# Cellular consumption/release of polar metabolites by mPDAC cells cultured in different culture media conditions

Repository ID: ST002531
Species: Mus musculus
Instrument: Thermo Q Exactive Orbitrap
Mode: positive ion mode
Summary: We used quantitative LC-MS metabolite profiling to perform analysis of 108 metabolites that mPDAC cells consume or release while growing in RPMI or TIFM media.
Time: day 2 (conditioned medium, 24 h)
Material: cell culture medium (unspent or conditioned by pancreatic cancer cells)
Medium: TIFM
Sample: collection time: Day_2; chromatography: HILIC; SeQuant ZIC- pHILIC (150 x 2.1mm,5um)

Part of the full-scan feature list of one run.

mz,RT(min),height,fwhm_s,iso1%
217.108,2.21,3.1e5,9,-
520.339,2.21,2.1e5,12,-
591.498,2.21,1.8e5,12,-
271.361,2.21,1.8e5,11,-
480.345,2.21,1.6e5,11,-
294.207,2.21,1.3e5,7,-
718.617,2.21,1.2e5,12,-
546.429,2.23,9.2e5,19,-
304.249,2.23,3.3e5,26,-
479.321,2.23,3.0e5,24,-
481.320,2.23,2.9e5,21,-
407.431,2.23,2.0e5,13,-
371.328,2.23,1.9e5,26,-
526.433,2.23,1.7e5,16,-
259.191,2.23,1.3e5,25,-
272.259,2.25,2.8e5,19,-
553.790,2.25,1.8e5,7,-
214.181,2.25,1.8e5,16,-
416.286,2.25,1.6e5,11,-
166.154,2.25,1.6e5,9,-
328.234,2.27,5.6e5,11,-
372.260,2.27,2.5e5,9,-
746.598,2.27,1.5e5,9,-
356.373,2.27,1.4e5,33,-
282.143,2.27,1.2e5,11,-
257.223,2.27,1.2e5,7,-
92.080,2.27,1.2e5,11,-
494.325,2.29,5.2e5,23,-
476.308,2.29,2.6e5,12,37
438.437,2.29,2.3e5,27,-
230.249,2.29,2.0e5,7,-
530.264,2.29,1.5e5,7,-
935.645,2.29,1.2e5,8,-
432.280,2.31,4.9e5,12,18
358.245,2.31,2.3e5,8,-
298.166,2.31,2.3e5,19,-
146.118,2.31,2.1e5,8,-
183.107,2.31,1.7e5,9,-
209.154,2.31,1.7e5,12,-
244.166,2.31,1.5e5,11,-
223.097,2.31,1.3e5,7,-
300.290,2.31,1.1e5,6,-
386.328,2.31,9.2e4,20,-
360.062,2.33,4.7e5,12,-
267.181,2.33,2.9e5,11,-
468.310,2.33,2.1e5,18,-
180.102,2.33,1.5e5,18,-
262.166,2.33,1.0e5,14,-
388.255,2.35,8.3e5,11,21
284.208,2.35,4.3e5,11,-
457.241,2.35,3.0e5,37,-
216.196,2.35,1.8e5,11,-
467.349,2.35,1.7e5,17,-
297.192,2.35,1.3e5,8,-
338.218,2.35,1.3e5,8,-
456.245,2.35,9.5e4,20,-
314.218,2.37,6.7e5,11,-
360.363,2.37,2.5e5,53,-
267.114,2.37,1.4e5,15,-
326.379,2.37,1.2e5,24,-
266.173,2.39,4.8e5,10,-
388.395,2.39,2.9e5,36,31
198.186,2.39,2.1e5,13,-
327.202,2.39,1.8e5,12,-
223.155,2.39,1.8e5,10,-
485.273,2.39,1.7e5,25,-
343.296,2.41,5.1e5,15,-
294.192,2.41,2.9e5,10,-
190.144,2.41,2.4e5,11,-
259.155,2.41,2.2e5,10,-
294.156,2.41,1.9e5,10,-
384.223,2.41,1.5e5,7,-
260.187,2.41,1.4e5,18,-
423.426,2.41,1.1e5,18,-
193.144,2.41,1.0e5,7,-
170.118,2.41,9.2e4,26,-
253.165,2.43,8.8e5,10,-
262.075,2.43,1.6e5,11,-
219.143,2.43,1.5e5,11,-
277.165,2.43,1.4e5,7,-
324.203,2.43,9.7e4,6,-
156.139,2.45,3.5e5,11,-
128.107,2.45,3.4e5,10,-
232.155,2.45,1.5e5,17,-
200.165,2.45,1.2e5,25,-
144.158,2.45,6.1e4,6,-
283.176,2.47,7.1e5,8,-
212.165,2.47,4.1e5,8,-
360.320,2.47,1.6e5,21,-
654.439,2.47,1.5e5,8,-
248.150,2.47,1.2e5,8,-
155.107,2.47,1.1e5,26,-
185.118,2.47,9.1e4,8,-
119.086,2.47,8.7e4,14,-
171.138,2.47,8.2e4,8,-
92.482,2.47,6.8e4,5,-
154.087,2.47,5.8e4,28,-
209.139,2.49,7.8e5,7,-
230.176,2.49,7.8e5,7,-
236.167,2.49,4.5e5,8,-
